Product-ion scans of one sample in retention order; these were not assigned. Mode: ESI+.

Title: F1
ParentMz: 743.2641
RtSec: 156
mz: [659.2915,661.2960,699.2813]
abundance: [170,306,999]

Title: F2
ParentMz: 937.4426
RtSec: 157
mz: [301.1410,659.2874,937.4418]
abundance: [408,999,716]

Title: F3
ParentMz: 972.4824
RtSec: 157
mz: [581.2417,637.3058,638.3098,654.3315,655.3317,972.4800]
abundance: [132,999,184,299,56,170]

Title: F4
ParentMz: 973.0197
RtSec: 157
mz: [581.2429,582.2467,637.3069,638.3098,639.3122,654.3328,655.3359]
abundance: [153,67,999,591,67,240,148]

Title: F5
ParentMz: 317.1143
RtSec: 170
mz: [98.9753,121.0276,121.0687,149.0603,198.9567,256.9631,274.9720,317.1152]
abundance: [207,34,52,57,66,555,100,999]

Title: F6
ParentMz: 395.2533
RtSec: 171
mz: [149.0594,195.1203,307.2244,321.2121,354.2250,378.3326,395.2578]
abundance: [44,41,25,88,27,14,999]

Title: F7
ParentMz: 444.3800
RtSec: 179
mz: [59.0623,444.3798]
abundance: [999,957]

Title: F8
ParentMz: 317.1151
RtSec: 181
mz: [55.0568,57.0712,98.9771,121.0295,149.0585,256.9644,258.2479,274.9708,274.9836,317.1154]
abundance: [55,56,119,91,112,999,74,196,117,974]

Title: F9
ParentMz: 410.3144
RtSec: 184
mz: [81.0196,94.0283,164.1023,178.1162,221.1740,222.1786,223.1810,249.1666,250.1774,251.1812,252.1832,266.1742,267.1767,268.1784,364.3114,393.3538,408.3023,410.3150]
abundance: [150,58,68,116,382,255,311,63,416,333,550,98,257,87,315,79,331,999]

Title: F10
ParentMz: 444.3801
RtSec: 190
mz: [59.0611,309.2087,310.2132,323.2296,324.2282,327.2219,328.2256,341.2352,342.2379,363.2920,384.2477,427.3844,444.3771]
abundance: [113,330,999,129,424,153,431,57,158,90,233,66,181]

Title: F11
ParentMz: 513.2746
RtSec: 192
mz: [389.2630,453.2054,495.3615,495.4007,513.2744]
abundance: [11,6,6,18,999]

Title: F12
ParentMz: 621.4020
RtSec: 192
mz: [71.0848,165.0896,291.2396,352.3122,463.2930,475.3360,550.3206,550.3356,563.2231,603.4826,612.8950,613.3959,621.3979]
abundance: [9,12,18,14,7,14,11,7,7,11,139,35,999]

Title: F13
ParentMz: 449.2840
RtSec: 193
mz: [104.9928,137.0163,315.2255,367.2813,389.2617,449.2859]
abundance: [90,41,72,999,270,305]

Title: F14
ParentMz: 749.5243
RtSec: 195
mz: [405.2291,437.2587,465.2506,601.4431,615.4633,633.4726,689.5007,749.5214]
abundance: [46,51,274,54,251,44,999,994]

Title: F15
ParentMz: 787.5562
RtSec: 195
mz: [184.0735,309.2097,327.2217,383.2489,401.2591,443.2689,635.4948,653.5079,695.5203,727.5389,787.5632]
abundance: [69,166,105,73,70,962,250,90,95,456,999]

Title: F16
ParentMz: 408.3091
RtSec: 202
mz: [81.0192,94.0261,149.0222,150.0888,164.1032,178.1192,192.1350,195.1208,206.1508,220.1662,221.1738,236.1614,249.1675,250.1772,266.1729,362.3011,391.3425,408.3081]
abundance: [170,60,101,61,76,100,75,82,99,117,899,74,62,999,349,399,58,534]

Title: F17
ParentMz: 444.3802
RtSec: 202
mz: [59.0624,185.1148,311.2922,444.3774]
abundance: [963,40,107,999]

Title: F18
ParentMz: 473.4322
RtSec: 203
mz: [59.0623,88.1124,301.1407,313.1648,353.2305,413.2656,415.2757,417.2158,455.3347,473.4298]
abundance: [52,999,66,45,111,395,103,78,54,607]

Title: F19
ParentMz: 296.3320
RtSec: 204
mz: [55.0564,97.1002,121.0266,128.9540,149.0228,166.0083,184.0164,205.0848,240.0818,240.2308,278.2862,279.1564,279.1806,296.3311]
abundance: [43,55,50,44,999,46,84,150,59,52,47,179,65,889]

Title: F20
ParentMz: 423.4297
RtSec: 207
mz: [58.0660,111.0892,140.1415,172.9422,196.1692,231.2153,237.1066,340.2507,349.3577,382.2627,391.3536,405.3697,406.3748,423.4303]
abundance: [111,27,158,17,9,39,20,141,12,142,25,26,39,999]

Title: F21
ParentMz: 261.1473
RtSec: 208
mz: [54.9903,98.9751,99.9797,116.9871,140.0007,141.0059,158.9977,159.0358,159.9991,160.0366,178.0108,200.0587,200.9334,201.0606]
abundance: [51,999,158,72,289,221,177,76,122,150,75,45,45,74]

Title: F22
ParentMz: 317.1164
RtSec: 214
mz: [98.9748,128.9536,134.1053,149.0214,196.9463,214.9524,216.9615,256.8795,256.9628,256.9864,257.9630,258.2457,274.9417,274.9761,299.1658,299.2830,317.1125]
abundance: [75,70,41,163,98,42,67,46,851,52,37,80,47,217,39,39,999]

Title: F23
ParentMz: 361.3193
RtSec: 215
mz: [83.0616,105.0327,163.0740,164.0768,172.9401,214.9535,240.9870,256.9982,258.9967,259.9609,275.0097,286.3083,301.0973,301.1416,319.9994,342.8997,344.1537,361.3176]
abundance: [20,59,107,62,21,19,139,33,75,71,28,24,28,96,23,30,21,999]

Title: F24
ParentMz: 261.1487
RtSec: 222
mz: [71.9532,98.9755,99.9780,107.0463,119.0807,135.0804,140.0025,141.0034,158.9955,159.0312,159.9970,160.0347,191.1442,201.0228,201.0651,201.1288,220.0552,243.1149]
abundance: [74,999,278,234,76,128,625,338,333,315,117,125,201,206,132,99,146,81]

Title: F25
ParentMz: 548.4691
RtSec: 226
mz: [149.0218,270.3149,548.4672]
abundance: [47,999,171]

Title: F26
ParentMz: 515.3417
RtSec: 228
mz: [59.0621,263.0543,345.1565,414.2658,455.2206,515.3420]
abundance: [112,18,21,95,72,999]

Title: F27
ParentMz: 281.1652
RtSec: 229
mz: [121.0276,122.0312,123.0336,149.0225,150.0258,151.0273,206.0888,207.0904,281.1670]
abundance: [62,42,44,548,879,999,55,194,161]

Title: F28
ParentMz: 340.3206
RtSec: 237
mz: [57.0787,58.0677,95.0903,152.9246,165.0693,167.0856,229.0402,240.2695,257.9635,258.9698,270.2795,280.8971,322.2484,322.3490,323.2913,340.3212]
abundance: [10,14,18,22,23,23,14,7,24,22,30,30,40,32,32,999]

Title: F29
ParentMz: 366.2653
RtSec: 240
mz: [88.1126,366.2633]
abundance: [999,107]

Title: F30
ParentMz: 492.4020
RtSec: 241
mz: [102.1275,251.0441,307.1086,363.1697,419.2338,475.2957,492.4045]
abundance: [999,90,69,123,128,184,471]

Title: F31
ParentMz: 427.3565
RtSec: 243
mz: [95.0863,133.1046,149.0188,159.1271,175.1442,185.1145,185.1307,201.1713,255.2315,262.9790,273.1846,273.2577,275.1975,287.2004,331.2640,344.9830,410.2854,427.3564]
abundance: [38,41,19,21,29,63,21,31,30,63,23,21,26,26,23,46,33,999]

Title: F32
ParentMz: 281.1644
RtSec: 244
mz: [122.0324,149.0226,150.0259,151.0278,206.0915,207.0915,281.1675]
abundance: [60,659,763,999,46,138,170]

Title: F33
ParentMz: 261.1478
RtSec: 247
mz: [98.9759,99.9790,116.9877,140.0019,141.0043,141.0406,158.9960,159.0317,159.9992,160.0345,178.9594,201.0193,201.0599,218.1437]
abundance: [999,303,52,317,203,45,223,209,142,271,72,53,137,55]

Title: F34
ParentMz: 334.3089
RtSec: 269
mz: [71.0881,80.9523,111.0408,232.9203,232.9558,257.1333,316.2731,334.3065]
abundance: [11,18,7,41,34,11,12,999]

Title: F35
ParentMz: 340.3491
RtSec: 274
mz: [254.2830,280.2990,298.3096,305.3108,323.3223,340.3467]
abundance: [999,86,405,43,86,511]

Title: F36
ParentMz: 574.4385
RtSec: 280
mz: [102.1280,262.9752,284.3311,361.1922,417.2545,427.3114,473.3161,574.4380]
abundance: [409,20,33,50,48,20,91,999]

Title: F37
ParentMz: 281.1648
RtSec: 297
mz: [123.0336,149.0223,150.0266,151.0281,207.0908,281.1656]
abundance: [91,640,758,999,105,118]

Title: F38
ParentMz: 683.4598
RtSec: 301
mz: [59.0614,284.3327,285.3354,623.3163,683.4664]
abundance: [53,42,53,31,999]

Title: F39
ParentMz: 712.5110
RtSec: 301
mz: [88.1135,712.5165]
abundance: [30,999]

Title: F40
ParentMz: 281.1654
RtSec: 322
mz: [121.0265,149.0226,150.0260,151.0274,206.0888,207.0913,281.1679]
abundance: [58,490,819,999,106,137,156]

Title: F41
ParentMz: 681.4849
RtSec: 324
mz: [184.0724,186.0770,341.3625,664.4679,681.4868]
abundance: [200,18,16,11,999]

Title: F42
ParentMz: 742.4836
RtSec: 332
mz: [162.9544,184.0715,521.4585,559.4814,683.4022,742.4764]
abundance: [33,23,12,15,218,999]

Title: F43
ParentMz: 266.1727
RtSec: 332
mz: [122.0291,149.0223,150.0257,165.0039,205.0818,206.0913,224.0974,266.1720]
abundance: [48,718,999,112,104,96,110,797]

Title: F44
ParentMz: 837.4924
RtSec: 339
mz: [569.4575,577.5193,643.4664,651.5341,652.5371,693.4466,752.5218,837.4940]
abundance: [34,18,18,16,176,73,333,999]

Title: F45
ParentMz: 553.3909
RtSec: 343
mz: [59.0659,95.0866,263.2021,282.2777,313.1808,441.2182,497.2787,535.5184,553.3914]
abundance: [12,13,28,21,215,17,241,44,999]

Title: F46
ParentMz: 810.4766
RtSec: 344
mz: [184.0719,339.2904,569.4528,625.5175,652.4466,666.4844,693.4470,725.5491,751.5153,752.5185,810.4780]
abundance: [62,55,93,562,47,37,143,39,40,411,999]

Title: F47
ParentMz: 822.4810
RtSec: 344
mz: [540.1989,547.4737,566.2222,579.5338,579.5541,627.5244,637.5198,639.4993,735.4130,735.4378,737.5597,752.5042,761.4760,763.4808,764.5031,804.6278,819.8119,822.4721]
abundance: [77,19,58,83,26,20,163,109,15,22,22,15,22,112,30,31,62,999]

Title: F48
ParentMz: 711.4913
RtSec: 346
mz: [59.0650,184.0727,506.4674,506.4991,528.4725,528.5186,569.4534,570.4499,652.4652,652.4930,652.5203]
abundance: [96,123,46,46,753,55,49,135,999,83,81]

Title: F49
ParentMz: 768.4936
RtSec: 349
mz: [162.9538,184.0718,577.5198,578.5255,579.5267,585.4214,621.4818,709.4199,768.4922]
abundance: [21,64,13,15,77,19,10,178,999]

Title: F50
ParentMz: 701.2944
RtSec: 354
mz: [184.0743,520.5131,521.5037,560.4750]
abundance: [999,187,280,97]

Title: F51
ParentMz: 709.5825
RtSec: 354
mz: [496.5100,502.4944,520.5059,526.5146,650.5075,709.5822]
abundance: [19,14,21,142,300,999]

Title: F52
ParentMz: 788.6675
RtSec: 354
mz: [184.0723,603.5331,647.5024,730.5378,788.6632]
abundance: [100,999,236,79,169]

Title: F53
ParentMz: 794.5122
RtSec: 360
mz: [162.9540,184.0719,573.4818,595.4688,604.5401,605.5385,611.4429,699.2633,707.5425,719.4608,735.4354,791.9962,794.5112]
abundance: [17,72,12,33,9,23,16,9,13,14,192,8,999]

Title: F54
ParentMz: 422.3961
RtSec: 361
mz: [110.0595,321.2096,341.1769,343.1946,352.3924,371.2576,371.7648,394.4109,404.3868,405.2242,405.3167,422.3976]
abundance: [75,16,121,77,27,26,32,43,367,21,21,999]

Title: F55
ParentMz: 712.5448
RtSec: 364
mz: [184.0739,425.2653,450.2971,456.2991,478.3257,484.3346,523.4739,528.5388,529.4818,529.5336,571.4756,652.5222,653.3540,653.4733,653.5266,653.5704,710.3076,712.5424]
abundance: [17,13,17,9,21,13,163,14,49,52,18,16,8,77,142,8,8,999]

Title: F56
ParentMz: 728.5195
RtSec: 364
mz: [146.9814,523.4716,544.5064,545.4545,545.5083,668.4990,669.4531,669.4999,726.1990,728.5259]
abundance: [38,53,11,103,55,16,110,137,8,999]

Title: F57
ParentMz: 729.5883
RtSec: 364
mz: [146.9812,184.0730,524.4730,545.5085,546.4568,546.5126,669.4993,670.4487,670.5038,729.5829]
abundance: [30,320,32,15,67,22,13,137,71,999]

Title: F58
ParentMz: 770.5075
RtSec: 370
mz: [162.9551,184.0728,549.4850,587.4471,711.4351,768.0836,770.5095]
abundance: [26,191,11,12,227,9,999]

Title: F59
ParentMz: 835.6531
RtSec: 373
mz: [104.1076,184.0728,185.0760,186.0770,650.5248,832.9772,835.6501]
abundance: [62,679,198,141,42,29,999]

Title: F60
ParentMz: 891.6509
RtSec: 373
mz: [184.0733,341.3054,342.3062,343.3130,567.5507,629.5530,630.5526,631.5573,631.5931,820.5789,831.5127,832.5832,833.5913,874.5200,891.6570]
abundance: [62,43,35,40,38,136,186,591,24,111,46,41,484,25,999]

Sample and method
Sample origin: Homo sapiens
Strain: Huh7 Lok cell line
Material: cells
Dose: 200 uM
Method: QTOF positive mode
Genotype: GCKR knockdown
Treatment: oleic acid
Medium: delipidated serum DMEM
Time: 24 h
Dataset: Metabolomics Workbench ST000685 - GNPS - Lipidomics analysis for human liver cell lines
